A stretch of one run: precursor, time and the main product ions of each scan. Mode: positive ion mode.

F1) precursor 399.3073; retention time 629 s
ProductMz  Abundance [%]
117.054  1
399.307  100

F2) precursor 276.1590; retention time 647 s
ProductMz  Abundance [%]
190.969  1
258.228  1
276.157  100

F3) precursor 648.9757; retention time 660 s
ProductMz  Abundance [%]
196.996  17
334.172  19
349.194  25
352.935  27
399.073  20
413.088  27
428.112  31
430.116  17
431.065  20
487.124  29
510.989  46
512.987  100
541.051  19
569.047  21

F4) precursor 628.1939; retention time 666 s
ProductMz  Abundance [%]
70.902  63
87.918  65
102.045  70
133.085  81
160.119  62
174.924  65
232.052  70
382.967  66
421.665  63
498.140  67
528.265  71
550.005  100

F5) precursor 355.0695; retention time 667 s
ProductMz  Abundance [%]
73.046  7
91.057  100
93.036  3
109.068  4
114.073  30
268.977  35
285.009  73
286.988  28
299.047  2
299.201  2
303.019  50
304.998  5
339.038  3
355.071  80

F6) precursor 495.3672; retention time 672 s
ProductMz  Abundance [%]
123.080  14
124.083  9
249.185  9
303.271  13
311.200  8
327.079  9
361.277  10
363.289  18
368.200  8
368.269  9
383.139  22
399.326  8
439.201  26
495.372  100

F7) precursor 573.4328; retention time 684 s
ProductMz  Abundance [%]
67.958  3
107.864  3
114.156  3
122.036  3
146.071  3
186.945  3
227.126  3
286.805  3
371.449  3
389.376  3
450.395  3
452.410  3
551.407  3
573.440  100

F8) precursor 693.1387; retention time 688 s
ProductMz  Abundance [%]
70.079  5
103.054  6
131.049  100
143.021  5
322.212  5
369.800  5
371.164  6
378.951  9
418.995  5
431.995  6
451.476  6
531.073  8
555.764  6
619.106  9

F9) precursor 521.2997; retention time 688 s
ProductMz  Abundance [%]
57.931  53
117.896  50
158.094  57
166.068  54
171.137  50
181.119  53
185.025  54
186.170  50
261.204  74
278.195  52
377.323  100
383.898  50
440.731  54
454.187  53

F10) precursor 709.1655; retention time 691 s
ProductMz  Abundance [%]
58.036  1
58.963  1
74.877  1
85.080  1
101.000  1
105.914  1
165.859  1
265.103  1
632.569  1
709.165  100

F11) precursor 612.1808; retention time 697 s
ProductMz  Abundance [%]
91.057  41
167.055  30
239.094  55
240.095  18
241.091  24
285.009  20
299.061  37
300.062  18
301.059  35
355.069  63
356.070  39
357.067  100
375.078  20
420.992  21

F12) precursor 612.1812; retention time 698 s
ProductMz  Abundance [%]
91.057  41
167.055  31
239.094  52
240.095  18
241.091  25
285.008  19
299.061  39
300.061  18
301.058  31
355.069  57
356.069  38
357.066  100
375.077  19
420.992  22

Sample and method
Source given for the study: environmental samples
Acquired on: Q Exactive
Material: deep seawater dissolved organic matter
Setting: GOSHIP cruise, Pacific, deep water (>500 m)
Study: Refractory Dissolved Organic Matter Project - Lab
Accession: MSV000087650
